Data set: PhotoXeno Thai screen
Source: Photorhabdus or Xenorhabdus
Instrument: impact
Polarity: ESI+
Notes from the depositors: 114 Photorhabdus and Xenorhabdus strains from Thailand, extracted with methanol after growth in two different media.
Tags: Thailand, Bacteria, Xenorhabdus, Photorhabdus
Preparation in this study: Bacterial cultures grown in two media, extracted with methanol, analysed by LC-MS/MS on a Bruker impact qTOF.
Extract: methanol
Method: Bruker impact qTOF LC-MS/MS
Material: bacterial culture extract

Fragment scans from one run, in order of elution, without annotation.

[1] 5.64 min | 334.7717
100.111[999],
101.114[89],
114.091[139],
128.107[125],
129.102[116],
142.086[153],
156.102[108],
157.137[116],
210.149[141],
213.160[72],
216.207[177],
227.176[335],
234.183[69],
290.725[92]

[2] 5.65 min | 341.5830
100.111[999],
128.106[106],
142.086[75],
156.101[157],
199.180[80],
202.191[303],
210.149[71],
216.207[80],
224.165[122],
227.175[127],
234.183[91],
241.191[392],
297.733[428],
298.235[155]

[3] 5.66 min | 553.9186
129.102[140],
133.086[113],
355.784[102],
356.286[82],
364.946[568],
365.280[284],
365.952[97],
385.292[70],
546.916[122],
547.417[89],
547.916[77],
551.288[144],
552.289[75],
553.923[999]

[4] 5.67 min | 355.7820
100.111[999],
112.086[220],
114.091[339],
128.106[717],
142.086[378],
156.102[623],
185.165[101],
199.181[144],
227.176[234],
241.191[107],
244.213[219],
340.259[222],
354.275[215],
355.786[107]

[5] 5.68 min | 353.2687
100.111[999],
112.086[249],
114.090[334],
128.106[717],
142.086[374],
156.102[639],
185.165[91],
199.180[141],
224.165[82],
227.176[212],
239.187[97],
241.191[108],
244.213[188],
340.259[205]

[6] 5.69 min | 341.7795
100.111[999],
101.114[69],
128.106[115],
156.101[92],
157.137[53],
199.181[51],
210.149[53],
216.207[98],
224.164[88],
227.176[71],
234.183[113],
241.191[77],
297.733[72],
340.259[189]

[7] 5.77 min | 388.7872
112.086[332],
114.091[481],
142.086[999],
185.165[170],
196.133[190],
213.160[255],
220.168[338],
225.171[287],
227.175[180],
255.170[174],
276.710[411],
326.244[647],
333.252[303],
340.259[194]

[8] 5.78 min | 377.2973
100.111[148],
114.091[283],
129.102[147],
142.086[470],
196.133[293],
202.191[484],
213.160[214],
220.168[839],
276.710[999],
277.211[327],
326.244[911],
327.247[159],
333.252[542],
333.753[201]

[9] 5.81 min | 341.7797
100.111[999],
101.114[76],
114.091[57],
128.106[97],
142.086[62],
156.101[84],
164.146[50],
199.180[72],
210.149[88],
216.207[163],
227.175[90],
234.183[201],
297.734[87],
340.260[123]

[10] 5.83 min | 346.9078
100.111[999],
128.106[87],
129.102[92],
156.101[113],
202.192[197],
205.097[76],
216.207[104],
224.165[129],
241.191[186],
248.199[202],
304.741[329],
305.243[93],
330.260[147],
338.772[107]

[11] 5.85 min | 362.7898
100.111[999],
101.114[61],
112.086[99],
114.091[105],
128.106[555],
142.086[116],
156.101[480],
199.180[142],
224.164[56],
227.177[113],
241.191[131],
244.213[169],
354.275[196],
362.794[102]

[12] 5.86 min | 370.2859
97.100[19],
129.102[156],
257.197[49],
289.217[18],
294.279[11],
294.892[63],
295.227[29],
312.290[21],
358.945[30],
364.287[251],
364.953[74],
365.286[19],
368.267[14],
370.290[999]

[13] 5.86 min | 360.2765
100.111[999],
101.114[66],
112.086[131],
114.091[105],
128.106[535],
142.086[109],
156.101[486],
199.180[141],
224.164[69],
227.176[115],
239.187[74],
241.191[135],
244.213[127],
354.275[194]

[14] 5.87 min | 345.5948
100.111[999],
101.114[68],
128.106[73],
156.102[106],
164.146[67],
199.181[50],
216.207[246],
217.210[35],
224.164[125],
227.175[56],
241.191[309],
304.741[253],
305.243[95],
330.260[37]

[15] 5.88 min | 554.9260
116.070[6],
129.102[78],
257.197[26],
312.290[20],
370.290[18],
385.293[49],
385.794[15],
441.835[7],
490.883[8],
513.387[10],
545.926[17],
546.421[21],
546.922[11],
554.931[999]

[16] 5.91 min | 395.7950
100.111[799],
112.086[512],
114.091[452],
128.106[226],
142.086[999],
156.102[413],
185.165[218],
213.159[293],
220.168[248],
225.171[423],
227.176[456],
283.718[580],
326.244[509],
340.260[970]

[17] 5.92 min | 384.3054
100.111[580],
114.090[142],
142.086[278],
196.133[156],
202.191[456],
210.149[141],
213.160[140],
220.168[337],
227.176[552],
283.718[867],
284.219[292],
326.244[344],
340.260[999],
340.762[221]

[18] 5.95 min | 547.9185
115.086[15],
129.102[63],
243.182[11],
257.197[26],
312.290[27],
365.953[9],
369.772[9],
378.285[38],
378.787[16],
385.292[13],
538.918[33],
539.416[34],
539.915[17],
547.923[999]

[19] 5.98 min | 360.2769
100.111[999],
101.114[65],
114.091[216],
128.106[712],
141.113[69],
142.086[215],
156.101[643],
185.165[76],
199.180[162],
227.176[186],
241.194[111],
258.229[293],
340.259[127],
354.275[207]

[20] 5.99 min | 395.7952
100.111[215],
112.086[246],
114.090[529],
142.086[999],
156.102[184],
185.165[248],
213.160[320],
225.171[185],
227.175[281],
255.170[144],
283.718[257],
326.244[699],
327.247[126],
340.260[348]

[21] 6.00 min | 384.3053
100.111[712],
114.091[201],
142.086[337],
156.101[139],
202.191[523],
210.149[260],
213.160[192],
227.175[853],
283.718[999],
284.219[331],
326.244[794],
327.247[145],
340.259[847],
340.761[229]

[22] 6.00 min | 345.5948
100.111[999],
101.114[60],
128.106[73],
129.102[56],
156.102[125],
181.097[63],
187.108[62],
216.207[310],
224.165[85],
225.123[58],
227.176[79],
241.191[380],
304.742[301],
305.243[125]

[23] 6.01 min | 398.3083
100.111[221],
112.086[317],
114.091[515],
142.086[999],
185.165[181],
213.160[238],
220.168[139],
225.171[143],
227.175[310],
255.170[138],
276.710[156],
283.717[178],
326.244[559],
340.259[497]

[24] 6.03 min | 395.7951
100.111[198],
112.086[341],
114.091[459],
142.086[999],
185.165[154],
196.133[149],
213.160[215],
220.168[202],
227.175[294],
239.187[155],
276.710[256],
283.718[144],
326.244[569],
340.260[541]

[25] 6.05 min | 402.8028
100.111[999],
112.086[311],
114.091[194],
128.106[230],
142.086[392],
156.101[364],
210.149[164],
213.160[125],
225.171[232],
227.176[371],
290.726[320],
340.260[451],
347.267[281],
354.275[164]

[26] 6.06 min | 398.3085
100.111[662],
112.086[457],
114.090[479],
142.086[999],
156.102[254],
185.165[192],
213.160[264],
220.168[232],
225.171[174],
227.176[378],
239.187[175],
276.710[289],
326.244[533],
340.260[630]

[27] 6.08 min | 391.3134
100.111[999],
114.091[150],
142.086[269],
202.191[329],
210.149[174],
213.160[152],
227.175[460],
234.183[148],
290.725[592],
291.227[192],
326.244[362],
340.260[418],
347.268[409],
347.769[167]

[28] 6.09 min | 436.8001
100.111[146],
129.102[543],
142.086[140],
156.102[126],
257.197[166],
275.209[122],
310.273[101],
319.091[114],
326.244[101],
385.292[97],
425.829[198],
426.329[120],
434.834[999],
436.805[103]

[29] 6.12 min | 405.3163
100.111[999],
112.086[269],
114.091[440],
128.106[395],
142.086[756],
156.102[580],
185.165[301],
213.160[361],
225.171[207],
227.176[242],
290.726[246],
326.244[523],
340.260[465],
347.268[224]

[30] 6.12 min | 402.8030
100.111[999],
112.086[304],
114.090[469],
128.106[390],
142.086[827],
156.102[609],
185.165[290],
213.160[339],
225.171[205],
227.176[274],
290.725[257],
326.244[527],
340.259[472],
347.267[236]

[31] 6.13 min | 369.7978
100.111[999],
101.114[62],
128.106[698],
141.113[55],
156.101[606],
157.105[51],
199.180[174],
227.175[108],
241.193[109],
258.229[257],
283.202[51],
354.275[184],
368.291[75],
369.802[144]

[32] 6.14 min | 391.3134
100.111[999],
142.086[217],
156.101[150],
202.191[440],
210.149[180],
227.176[445],
234.183[345],
290.725[817],
291.227[271],
326.244[253],
340.260[433],
347.268[564],
347.769[233],
354.275[190]

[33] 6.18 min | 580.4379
100.111[133],
114.091[129],
129.102[245],
133.085[197],
142.086[156],
156.102[72],
185.165[337],
196.133[141],
213.159[370],
326.244[999],
327.248[324],
340.258[79],
439.328[174],
440.332[90]

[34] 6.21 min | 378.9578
95.085[19],
129.102[113],
257.197[34],
294.892[43],
295.227[23],
364.947[21],
367.284[22],
372.959[138],
373.291[106],
374.960[28],
375.293[15],
376.779[36],
377.280[19],
378.962[999]

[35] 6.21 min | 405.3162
100.111[614],
112.086[221],
114.090[601],
128.106[308],
142.086[999],
156.102[432],
185.165[231],
199.181[154],
213.160[278],
227.176[303],
326.244[475],
340.260[533],
354.275[193],
357.297[166]

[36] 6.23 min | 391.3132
100.111[999],
142.086[290],
202.192[199],
210.149[212],
216.207[281],
220.168[237],
227.176[455],
234.183[289],
283.718[618],
290.726[406],
326.244[248],
340.260[608],
347.268[646],
347.769[263]

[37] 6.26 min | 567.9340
99.043[56],
129.102[150],
131.070[85],
133.085[861],
134.090[85],
177.112[342],
221.140[60],
283.175[64],
374.291[197],
374.959[88],
378.962[136],
385.295[72],
560.935[67],
567.939[999]

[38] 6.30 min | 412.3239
100.111[999],
112.086[121],
114.091[145],
128.106[250],
142.086[272],
156.101[368],
185.165[115],
213.160[114],
227.176[148],
269.186[86],
340.259[396],
341.263[75],
354.275[250],
412.328[97]

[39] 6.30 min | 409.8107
100.111[999],
112.086[131],
114.090[173],
128.106[281],
142.086[318],
156.102[401],
185.165[125],
210.149[77],
213.160[125],
227.175[158],
269.186[90],
340.259[377],
354.275[252],
371.313[73]

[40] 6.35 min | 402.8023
100.111[999],
101.114[182],
114.091[407],
142.086[873],
156.102[219],
227.175[539],
283.718[206],
326.244[246],
340.259[548],
341.263[197],
347.267[187],
354.275[243],
354.778[260],
355.278[230]

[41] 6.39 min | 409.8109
100.111[999],
112.086[270],
114.091[326],
128.106[416],
142.086[569],
156.102[662],
185.165[168],
213.160[204],
227.176[292],
239.187[169],
290.725[228],
326.244[326],
340.259[471],
354.275[410]

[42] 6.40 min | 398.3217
100.111[999],
156.102[123],
210.149[113],
216.207[236],
224.165[101],
227.175[233],
234.183[185],
290.725[434],
291.227[148],
297.733[106],
326.244[219],
340.259[251],
354.275[417],
354.777[153]

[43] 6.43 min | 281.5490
95.084[76],
115.086[114],
129.102[462],
192.093[140],
203.085[97],
205.101[237],
220.088[999],
221.092[168],
235.111[199],
243.182[70],
257.197[80],
259.195[56],
263.107[72],
275.207[66]

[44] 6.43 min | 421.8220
100.111[999],
101.114[72],
114.091[78],
128.106[134],
129.102[69],
142.086[118],
156.101[176],
199.181[89],
227.175[121],
269.186[51],
354.275[179],
371.313[49],
419.336[88],
419.837[41]

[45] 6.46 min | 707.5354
100.111[501],
129.101[135],
133.085[107],
199.181[104],
210.149[174],
227.175[142],
326.244[172],
340.260[999],
341.262[165],
354.275[339],
453.343[137],
467.359[575],
468.363[164],
580.445[154]

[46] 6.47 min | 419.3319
100.111[999],
101.114[67],
128.106[352],
142.086[87],
156.102[448],
185.165[114],
213.160[97],
227.176[95],
244.213[61],
269.186[56],
340.260[271],
354.275[140],
371.313[93],
419.336[126]

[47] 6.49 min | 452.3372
100.111[353],
112.086[292],
114.091[381],
142.086[999],
185.165[250],
213.159[334],
225.171[233],
227.175[296],
276.710[307],
326.244[999],
327.247[202],
333.252[215],
340.260[942],
396.801[432]

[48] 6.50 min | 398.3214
100.111[999],
114.091[112],
128.106[111],
142.086[214],
156.102[163],
210.149[120],
216.207[399],
227.175[425],
234.183[375],
290.726[782],
291.227[270],
340.260[285],
354.275[830],
354.777[211]

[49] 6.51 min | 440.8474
100.111[423],
142.086[417],
202.192[292],
216.207[238],
220.168[414],
227.176[251],
276.710[606],
283.718[365],
326.244[609],
333.252[559],
340.260[999],
340.762[274],
396.802[721],
397.304[337]

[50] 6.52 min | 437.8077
100.111[447],
129.102[425],
142.086[471],
220.168[401],
227.175[262],
276.710[614],
283.718[339],
326.244[620],
333.252[540],
340.260[999],
340.762[297],
396.802[753],
397.304[334],
435.842[839]

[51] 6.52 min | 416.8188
100.111[999],
112.086[108],
114.090[87],
128.106[326],
142.086[138],
156.101[462],
185.165[75],
199.180[79],
213.160[75],
227.176[103],
297.733[88],
340.259[271],
354.275[200],
361.283[96]

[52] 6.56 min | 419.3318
100.111[999],
112.086[83],
114.090[117],
128.106[285],
142.086[206],
156.101[403],
199.180[99],
227.175[114],
241.191[69],
297.733[82],
340.259[248],
354.275[263],
361.283[78],
419.336[101]

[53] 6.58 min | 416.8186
100.111[999],
112.086[81],
114.091[141],
128.106[308],
142.086[255],
156.101[427],
185.165[81],
199.181[106],
213.160[75],
227.175[139],
241.191[77],
297.733[78],
340.259[291],
354.275[241]

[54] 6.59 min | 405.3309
100.111[999],
128.106[79],
156.101[119],
210.149[84],
216.207[236],
224.165[108],
234.183[310],
241.191[114],
297.733[470],
298.235[163],
340.259[211],
354.275[195],
361.283[324],
361.785[139]

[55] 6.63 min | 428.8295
100.111[999],
101.114[75],
128.107[244],
129.102[179],
156.102[257],
199.181[89],
227.176[107],
243.182[78],
275.208[84],
354.275[194],
371.313[59],
419.829[81],
426.344[90],
428.834[539]

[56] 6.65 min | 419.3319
100.111[999],
112.086[137],
114.090[244],
128.106[635],
142.086[390],
156.101[905],
185.165[252],
199.180[152],
213.160[282],
227.175[199],
326.244[401],
340.259[539],
354.275[191],
419.336[256]

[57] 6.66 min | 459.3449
100.111[727],
112.086[237],
114.091[320],
142.086[924],
156.101[297],
185.165[238],
213.160[319],
227.175[343],
283.717[267],
326.244[734],
340.259[999],
347.268[271],
354.275[291],
403.809[359]

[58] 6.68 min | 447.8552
100.111[536],
114.090[253],
142.086[574],
202.191[220],
213.159[402],
216.207[245],
227.175[375],
283.717[499],
326.244[287],
340.259[999],
340.761[236],
347.268[477],
403.809[627],
404.311[277]

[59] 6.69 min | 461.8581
100.111[659],
112.086[203],
114.090[331],
142.086[879],
156.102[223],
185.165[216],
213.160[303],
227.176[303],
283.718[265],
326.244[689],
340.260[999],
341.263[159],
354.275[241],
403.810[289]

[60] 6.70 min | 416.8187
100.111[999],
114.091[478],
128.106[627],
142.086[760],
156.102[899],
185.165[156],
199.180[384],
213.160[174],
227.175[423],
258.229[198],
326.244[260],
340.259[760],
354.275[394],
385.328[190]

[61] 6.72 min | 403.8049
100.111[999],
128.107[91],
156.102[150],
210.149[113],
216.207[364],
224.165[97],
234.183[209],
241.191[321],
297.734[638],
298.234[231],
340.259[214],
354.275[281],
361.283[453],
361.785[210]

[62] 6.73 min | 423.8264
100.111[999],
101.114[72],
114.091[76],
128.106[327],
142.086[115],
156.102[395],
199.180[125],
227.175[126],
241.192[82],
269.186[54],
354.275[275],
355.278[57],
368.291[109],
371.313[67]

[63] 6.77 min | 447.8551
100.111[603],
142.086[268],
156.101[148],
216.207[301],
227.176[326],
283.718[442],
284.219[148],
326.244[224],
340.260[999],
340.761[239],
347.268[157],
354.275[154],
403.810[551],
404.310[248]

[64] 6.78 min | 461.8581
100.111[843],
112.086[203],
114.091[274],
128.106[209],
142.086[609],
156.102[341],
185.165[210],
213.160[269],
227.175[338],
326.244[582],
340.260[999],
341.263[170],
354.275[428],
403.810[141]

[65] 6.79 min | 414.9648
100.111[999],
156.101[212],
216.207[510],
224.164[190],
241.191[517],
304.741[908],
305.243[330],
340.260[174],
354.275[473],
368.291[883],
368.793[340],
410.848[127],
412.341[177],
414.970[341]

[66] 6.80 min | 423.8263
100.111[999],
101.114[69],
128.106[382],
142.086[83],
156.102[515],
185.165[100],
199.181[85],
213.160[92],
227.175[111],
283.202[93],
340.260[304],
354.275[216],
368.291[75],
385.329[96]

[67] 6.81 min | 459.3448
100.111[954],
114.091[198],
142.086[554],
156.102[241],
227.175[397],
291.227[269],
326.244[388],
340.260[999],
341.263[252],
354.275[358],
354.777[412],
355.279[280],
411.319[373],
411.820[232]

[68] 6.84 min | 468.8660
100.111[999],
112.086[166],
114.091[252],
128.106[201],
142.086[655],
156.101[417],
185.165[207],
213.160[256],
227.175[289],
326.244[458],
340.259[843],
347.268[212],
354.275[436],
410.817[252]

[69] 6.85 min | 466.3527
100.111[999],
112.086[189],
114.091[277],
128.106[189],
142.086[717],
156.102[438],
185.165[201],
213.160[279],
227.175[315],
326.244[484],
340.259[868],
347.268[270],
354.275[486],
410.817[314]

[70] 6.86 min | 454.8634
100.111[968],
142.086[266],
202.191[177],
216.207[449],
227.175[464],
283.717[519],
290.725[488],
340.259[536],
347.268[999],
347.769[392],
354.275[669],
354.777[178],
410.817[856],
411.319[405]

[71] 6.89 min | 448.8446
100.111[999],
128.106[442],
129.102[145],
142.086[137],
156.102[647],
185.165[126],
213.160[140],
216.207[97],
227.176[158],
283.202[104],
340.259[524],
341.267[102],
354.275[179],
448.849[290]

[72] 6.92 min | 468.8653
100.111[982],
114.090[322],
128.106[175],
142.086[737],
156.101[316],
185.165[225],
213.160[311],
227.175[289],
326.244[702],
340.259[999],
341.262[175],
347.268[223],
354.275[388],
410.818[216]

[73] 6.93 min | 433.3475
100.111[999],
101.114[58],
128.106[197],
156.102[282],
199.180[73],
224.164[37],
227.175[90],
283.202[50],
320.268[38],
354.275[174],
368.291[65],
385.328[47],
418.969[42],
433.351[113]

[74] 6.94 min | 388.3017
95.085[22],
109.100[20],
129.101[127],
257.198[32],
294.894[48],
295.227[25],
374.291[26],
376.781[46],
382.302[107],
382.968[43],
385.293[256],
385.794[98],
386.295[28],
388.306[999]

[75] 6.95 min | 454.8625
100.111[879],
142.086[245],
216.207[475],
227.176[445],
283.718[401],
290.726[519],
291.227[201],
340.260[491],
347.268[999],
347.769[438],
354.275[384],
410.818[795],
411.319[391],
453.343[164]

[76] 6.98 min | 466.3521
100.111[999],
114.091[251],
128.106[180],
142.086[569],
156.101[283],
185.164[169],
213.160[230],
227.175[252],
326.244[509],
340.259[721],
341.263[156],
354.275[404],
361.785[166],
418.327[142]

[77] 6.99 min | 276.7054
95.084[44],
104.052[38],
107.085[35],
109.100[35],
129.102[200],
191.086[41],
192.093[366],
203.085[125],
204.093[46],
205.101[156],
220.088[999],
221.093[33],
235.112[148],
257.197[33]

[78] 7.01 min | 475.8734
100.111[999],
114.091[115],
128.106[220],
142.086[270],
156.101[432],
185.165[118],
213.160[148],
227.175[175],
326.243[157],
340.259[714],
341.262[133],
354.275[455],
368.291[143],
417.825[164]

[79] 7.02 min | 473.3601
100.111[999],
112.086[120],
114.091[133],
128.106[220],
142.086[292],
156.101[432],
213.160[137],
227.175[187],
290.725[120],
340.259[646],
341.262[120],
354.275[470],
368.291[139],
417.825[168]

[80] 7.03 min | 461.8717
100.111[849],
156.101[240],
216.207[348],
227.175[332],
234.183[210],
290.725[467],
291.227[149],
297.733[238],
340.259[359],
354.275[999],
354.777[320],
361.283[190],
417.825[581],
418.327[266]

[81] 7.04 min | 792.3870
130.064[244],
144.066[87],
159.092[330],
270.123[141],
296.124[184],
312.134[201],
330.145[95],
413.182[999],
414.184[242],
431.192[298],
432.195[67],
512.250[734],
513.253[184],
530.260[226]

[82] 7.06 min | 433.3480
100.111[999],
101.114[67],
128.106[435],
156.101[598],
199.180[207],
227.176[164],
241.191[83],
258.229[93],
283.201[104],
320.268[100],
354.275[576],
355.278[109],
385.329[132],
433.352[204]

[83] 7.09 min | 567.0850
102.067[503],
124.080[632],
133.085[999],
144.077[163],
146.093[533],
155.099[355],
168.107[131],
177.113[738],
199.125[260],
221.138[287],
243.150[147],
265.165[159],
563.267[370],
564.268[124]

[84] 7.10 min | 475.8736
100.111[999],
114.090[191],
128.106[170],
142.086[435],
156.101[328],
185.165[134],
213.159[189],
227.175[216],
269.186[112],
326.244[273],
340.259[867],
341.262[157],
354.275[516],
475.878[156]

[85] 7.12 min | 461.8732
100.111[684],
142.086[142],
156.101[147],
216.207[303],
227.176[171],
234.184[193],
290.725[318],
297.734[248],
340.260[204],
354.275[999],
354.777[296],
355.278[122],
417.825[552],
418.327[216]

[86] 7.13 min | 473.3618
100.111[999],
114.091[195],
128.106[180],
142.086[412],
156.101[319],
185.165[116],
199.180[109],
213.160[178],
227.175[209],
269.186[103],
326.244[232],
340.260[745],
341.262[142],
354.275[486]

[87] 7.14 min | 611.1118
102.067[351],
124.080[524],
131.069[85],
133.085[999],
146.093[374],
155.098[412],
166.090[106],
168.107[153],
177.112[689],
190.120[89],
199.125[335],
221.138[381],
243.152[206],
265.164[201]

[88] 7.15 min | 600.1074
102.067[49],
124.080[54],
133.085[109],
146.093[45],
155.099[31],
177.112[79],
213.160[41],
326.244[999],
327.247[190],
340.260[90],
354.274[61],
439.328[280],
440.331[73],
467.359[48]

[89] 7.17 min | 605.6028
102.067[458],
124.080[508],
133.085[999],
146.093[324],
155.098[294],
166.090[240],
177.112[793],
199.125[372],
221.138[399],
243.151[211],
327.246[219],
328.251[190],
414.970[322],
415.304[291]

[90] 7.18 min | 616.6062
102.066[371],
124.080[473],
133.085[999],
146.093[378],
155.098[313],
166.090[187],
168.107[207],
177.112[832],
188.103[221],
199.125[204],
221.139[578],
243.151[182],
320.126[220],
415.303[194]

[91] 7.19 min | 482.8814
100.111[999],
128.106[247],
142.086[142],
156.102[448],
199.181[101],
227.176[151],
283.202[97],
297.733[95],
340.259[480],
354.275[450],
361.283[131],
368.290[139],
424.834[122],
482.887[125]
